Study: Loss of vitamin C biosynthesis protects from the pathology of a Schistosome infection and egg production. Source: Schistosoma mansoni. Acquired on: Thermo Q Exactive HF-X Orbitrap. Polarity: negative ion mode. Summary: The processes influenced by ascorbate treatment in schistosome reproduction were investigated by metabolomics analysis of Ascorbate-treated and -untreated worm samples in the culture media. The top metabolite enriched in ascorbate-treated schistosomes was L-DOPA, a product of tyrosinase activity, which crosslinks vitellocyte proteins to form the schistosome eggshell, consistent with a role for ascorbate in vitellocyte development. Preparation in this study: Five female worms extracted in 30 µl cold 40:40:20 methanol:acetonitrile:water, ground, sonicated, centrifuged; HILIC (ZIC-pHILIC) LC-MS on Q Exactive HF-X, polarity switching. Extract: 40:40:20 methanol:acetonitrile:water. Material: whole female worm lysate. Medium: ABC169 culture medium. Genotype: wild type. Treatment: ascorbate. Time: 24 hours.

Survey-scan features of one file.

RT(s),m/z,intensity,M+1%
79,608.393,2.0e6,-
79,159.103,1.8e6,-
79,213.113,1.8e6,-
79,159.066,1.7e6,-
79,167.071,1.5e6,-
79,452.278,1.4e6,-
79,602.346,1.4e6,-
79,153.056,1.2e6,-
79,153.092,1.1e6,-
79,171.066,1.1e6,-
79,107.050,8.7e5,-
80,149.061,2.5e6,-
80,131.071,2.4e6,-
80,173.082,2.1e6,-
80,524.299,1.8e6,-
80,113.024,9.1e5,-
80,581.366,6.7e5,-
81,73.029,9.9e5,-
82,102.056,2.1e6,-
82,179.056,1.4e6,-
82,187.109,1.2e6,-
82,239.077,1.0e6,-
82,146.025,9.6e5,-
82,143.035,9.1e5,-
82,74.025,4.4e5,-
82,142.051,4.0e5,-
82,225.088,3.4e5,-
82,219.087,3.1e5,-
82,135.036,3.0e5,-
82,816.576,2.9e5,-
82,96.009,2.4e5,-
82,86.025,2.4e5,-
82,141.019,2.3e5,-
83,124.040,2.1e6,-
83,134.047,2.0e6,-
83,217.119,1.4e6,-
83,169.098,9.9e5,-
83,161.046,4.3e5,-
83,696.316,3.6e5,-
83,111.020,3.6e5,-
83,201.025,3.2e5,-
83,217.003,2.7e5,-
83,169.051,2.7e5,-
83,109.041,2.3e5,-
85,94.030,2.4e5,-
87,144.045,1.7e5,-
88,120.038,4.4e5,-
88,127.051,2.1e5,-
88,208.062,1.9e5,-
89,89.024,2.0e6,-
89,88.040,1.4e6,-
89,136.040,4.4e5,-
89,114.020,3.5e5,-
89,339.327,2.2e5,-
89,144.067,1.7e5,-
89,112.052,1.5e5,-
89,152.035,1.2e5,-
90,255.307,8.7e5,-
90,122.024,2.8e5,-
90,154.051,2.6e5,-
90,110.025,2.2e5,-
90,270.216,2.2e5,-
90,193.070,1.8e5,-
90,112.040,1.7e5,-
90,251.104,1.6e5,-
90,146.082,1.6e5,-
90,239.106,1.5e5,-
90,417.322,1.5e5,-
90,77.875,1.3e5,-
91,265.148,5.9e5,-
91,116.035,2.9e5,-
91,253.131,2.8e5,-
91,277.123,2.3e5,-
91,254.080,2.2e5,-
91,177.056,2.1e5,-
91,421.942,2.1e5,-
91,105.019,1.9e5,-
91,127.015,1.6e5,-
91,220.147,1.5e5,-
91,181.010,1.4e5,-
91,235.134,1.4e5,-
91,222.114,1.3e5,-
91,125.036,1.3e5,-
91,119.059,1.3e5,-
93,135.016,2.0e6,-
93,113.024,1.2e6,-
93,255.311,5.7e5,-
93,259.109,3.9e5,-
93,138.020,3.6e5,-
93,283.273,3.6e5,-
93,326.111,3.1e5,-
93,91.055,3.0e5,-
93,233.022,2.1e5,-
93,245.032,1.9e5,-
93,842.586,1.8e5,-
93,790.560,1.6e5,-
93,191.056,1.6e5,-
93,123.009,1.4e5,-
93,155.005,1.4e5,-
94,135.074,1.9e6,9
94,135.048,1.1e6,-
94,135.042,9.7e5,-
94,307.112,6.7e5,23
94,869.612,4.0e5,-
94,233.104,3.9e5,-
94,225.410,3.4e5,-
94,271.105,2.4e5,-
94,136.863,1.9e5,-
94,231.087,1.8e5,-
94,197.049,1.7e5,-
94,229.135,1.7e5,-
94,131.037,1.3e5,-
94,165.067,1.2e5,-
95,180.067,4.6e5,-
95,126.996,2.9e5,-
95,95.025,2.4e5,-
95,123.045,2.2e5,-
95,313.079,1.5e5,-
95,315.064,1.4e5,-
95,121.040,1.4e5,-
95,329.176,1.3e5,-
96,239.033,9.9e5,-
96,166.023,3.8e5,-
96,200.039,2.4e5,-
96,865.579,2.2e5,-
96,100.004,1.3e5,-
97,187.007,7.7e5,-
97,178.051,4.6e5,-
97,165.056,3.4e5,-
97,176.039,3.4e5,-
97,101.080,2.2e5,-
97,102.020,2.1e5,-
97,199.007,2.0e5,-
97,136.078,1.7e5,-
97,199.061,1.6e5,-
97,147.030,1.5e5,-
99,105.960,1.9e5,-
99,240.970,1.4e5,-
101,170.833,2.3e5,-
101,140.035,1.6e5,-
101,199.073,1.3e5,-
102,114.056,1.8e6,5
102,186.158,1.4e5,-
102,158.989,1.3e5,-
102,168.836,1.3e5,-
103,134.865,5.5e5,-
103,119.037,1.9e5,-
103,126.056,1.4e5,-
103,198.041,1.3e5,-
103,177.056,1.2e5,-
103,243.124,9.5e4,-
104,156.991,1.7e6,-
104,133.006,5.5e5,-
104,144.067,1.5e5,-
104,138.056,1.1e5,-
104,126.020,1.0e5,-
104,136.019,9.7e4,-
105,212.835,1.7e6,-
105,132.868,1.4e6,-
105,207.865,6.6e5,-
105,171.831,6.1e5,-
105,223.798,5.1e5,-
105,173.829,3.9e5,-
105,136.863,3.1e5,-
105,146.908,2.4e5,-
105,301.768,1.7e5,-
105,148.907,1.5e5,-
105,158.046,1.0e5,-
106,171.832,1.0e6,-
106,255.217,1.3e5,-
107,98.025,6.2e5,-
107,212.075,2.5e5,-
107,283.277,1.0e5,-
108,162.866,2.6e5,-
108,385.975,2.3e5,-
110,157.124,3.0e6,-
110,255.241,6.4e5,-
110,283.273,2.4e5,-
111,158.871,2.0e6,-
111,255.228,1.5e6,-
111,160.869,4.9e5,-
111,218.986,1.2e5,-
112,293.180,8.8e5,20
112,185.028,5.9e5,-
112,307.195,5.2e5,-
112,96.977,4.0e5,-
112,87.047,3.7e5,-
112,820.570,2.7e5,-
112,225.008,2.3e5,-
112,229.135,1.5e5,-
112,214.189,1.5e5,-
112,77.970,1.4e5,-
112,248.057,1.4e5,-
112,767.543,1.2e5,-
112,156.111,1.2e5,-
113,599.320,1.8e6,32
113,217.119,6.1e5,-
113,842.555,4.5e5,-
113,96.970,4.2e5,-
113,160.061,3.8e5,-
113,259.120,3.5e5,-
113,385.179,3.4e5,-
113,251.133,2.5e5,-
113,868.570,2.3e5,-
113,838.561,2.3e5,-
113,360.072,2.2e5,-
113,417.211,2.0e5,-
113,339.327,1.8e5,-
113,203.002,1.8e5,-
113,870.586,1.6e5,-
113,417.155,1.3e5,-
114,337.206,2.5e5,-
115,172.958,2.2e6,-
115,154.947,6.0e5,-
115,298.157,4.8e5,-
115,122.025,3.9e5,-
115,176.984,3.8e5,-
115,299.027,2.9e5,-
115,163.062,2.8e5,-
115,129.039,2.8e5,-
115,231.135,2.7e5,-
115,244.130,2.6e5,-
115,109.996,2.5e5,-
115,168.050,2.4e5,-
115,381.232,2.2e5,-
115,159.030,2.1e5,-
115,461.182,1.6e5,-
115,197.049,1.6e5,-
115,192.958,1.5e5,-
115,110.993,1.4e5,-
116,76.970,2.3e6,-
116,149.001,1.0e6,-
116,95.980,7.5e5,-
116,94.982,4.4e5,-
116,105.936,4.1e5,-
116,116.072,3.6e5,-
116,283.177,3.6e5,-
116,94.963,3.1e5,-
116,90.986,2.8e5,-
116,186.974,2.8e5,-
116,138.987,2.6e5,-
116,283.354,2.6e5,-
116,167.020,2.4e5,-
116,173.957,2.4e5,-
116,212.060,2.3e5,-
116,255.246,2.2e5,-
116,207.051,2.1e5,-
116,244.965,1.8e5,-
116,179.011,1.7e5,-
116,225.088,1.6e5,-
116,256.989,1.2e5,-
118,125.899,2.6e6,-
118,160.868,1.0e6,-
118,162.866,5.6e5,-
118,130.087,4.2e5,-
118,283.353,3.5e5,-
118,196.065,2.7e5,-
118,292.802,1.9e5,-
118,466.321,1.7e5,-
118,158.082,1.5e5,-
118,313.239,1.5e5,-
118,183.013,1.4e5,-
118,116.043,9.8e4,-
119,353.049,3.0e6,23
119,270.102,2.0e6,-
119,199.038,4.9e5,-
119,96.977,4.5e5,-
119,240.970,3.9e5,-
119,283.274,2.9e5,-
119,242.967,2.9e5,-
119,178.072,2.7e5,-
119,109.942,2.4e5,-
119,355.168,2.2e5,-
119,303.766,2.2e5,-
119,232.979,2.1e5,-
119,571.288,2.0e5,-
119,203.104,2.0e5,-
119,256.313,2.0e5,-
119,790.560,1.9e5,-
119,842.586,1.9e5,-
119,155.038,1.6e5,-
119,199.072,1.6e5,-
119,866.555,1.6e5,-
119,175.038,1.5e5,-
119,240.205,1.3e5,-
120,337.236,1.1e6,21
120,299.259,5.1e5,-
120,365.267,4.5e5,-
120,187.061,2.2e5,-
120,105.019,1.6e5,-
121,381.242,1.5e5,-
122,74.025,2.0e5,-
122,99.010,1.8e5,-
123,351.221,2.0e6,15
123,255.307,7.8e5,-
123,79.957,5.4e5,-
123,169.017,4.5e5,-
123,248.582,4.3e5,-
123,107.934,2.6e5,-
123,93.035,2.3e5,-
123,270.216,2.1e5,-
123,203.002,1.8e5,-
123,339.215,1.8e5,-
123,96.960,1.8e5,-
123,241.181,1.8e5,-
123,299.149,1.6e5,-
123,917.611,1.2e5,-
124,255.157,9.8e5,-
124,221.801,4.8e5,-
124,94.998,2.9e5,-
124,413.267,2.7e5,-
124,177.096,1.7e5,-
124,232.925,1.6e5,-
124,214.189,1.3e5,-
126,194.046,1.3e5,-
127,293.176,6.6e5,-
127,313.165,3.1e5,-
127,346.133,2.6e5,-
127,293.080,2.3e5,-
128,88.004,4.1e5,-
128,283.175,2.6e5,-
128,128.038,2.5e5,-
128,916.607,2.2e5,-
128,790.560,2.0e5,-
129,114.934,8.4e5,-
129,156.001,6.6e5,-
129,114.933,5.6e5,-
129,372.312,3.4e5,-
129,867.595,3.2e5,-
129,869.611,3.1e5,-
129,844.608,3.1e5,-
129,100.946,2.8e5,-
129,170.997,2.6e5,-
129,272.231,2.1e5,-
129,103.040,1.5e5,-
129,154.966,1.5e5,-
129,130.957,1.4e5,-
130,248.080,1.6e6,-
130,340.203,1.0e6,-
130,98.949,8.9e5,-
130,379.252,6.7e5,-
130,317.251,6.1e5,-
130,94.964,3.9e5,-
130,225.411,3.7e5,-
130,162.982,3.4e5,-
130,367.358,2.2e5,-
130,178.072,2.2e5,-
130,297.148,2.1e5,-
130,748.529,2.0e5,-
130,435.252,1.9e5,-
130,237.125,1.7e5,-
130,258.146,1.2e5,-
131,114.933,8.2e5,-
131,237.091,6.0e5,-
131,114.020,2.5e5,-
131,233.022,2.1e5,-
131,251.104,2.0e5,-
131,132.038,1.8e5,-
131,138.020,1.7e5,-
131,119.037,1.6e5,-
131,385.975,1.6e5,-
131,895.626,1.5e5,-
131,110.941,1.3e5,-
131,282.991,9.9e4,-
131,77.818,9.4e4,-
132,139.938,4.4e5,-
132,344.166,4.4e5,-
132,252.124,3.4e5,-
132,112.999,3.3e5,-
132,184.984,3.0e5,-
132,819.595,2.8e5,-
132,313.239,2.1e5,-
132,220.147,1.9e5,-
132,157.006,1.8e5,-
132,225.976,1.7e5,-
132,123.877,1.7e5,-
132,249.078,1.3e5,-
133,298.943,2.6e6,-
133,265.148,1.2e6,-
133,271.228,1.1e6,-
133,105.955,1.1e6,-
133,868.608,6.2e5,-
133,292.083,4.6e5,-
133,172.991,3.8e5,-
133,301.768,3.3e5,-
133,156.005,3.1e5,-
133,159.030,2.1e5,-
133,156.111,2.0e5,-
133,114.926,1.9e5,-
133,127.051,1.6e5,-
133,129.039,1.4e5,-
133,132.923,1.4e5,-
133,211.171,1.3e5,-
135,106.981,8.8e5,-
135,225.412,3.1e5,-
135,158.912,3.1e5,-
135,96.977,2.3e5,-
135,227.023,1.8e5,-
137,158.871,1.9e6,-
137,160.868,8.9e5,-
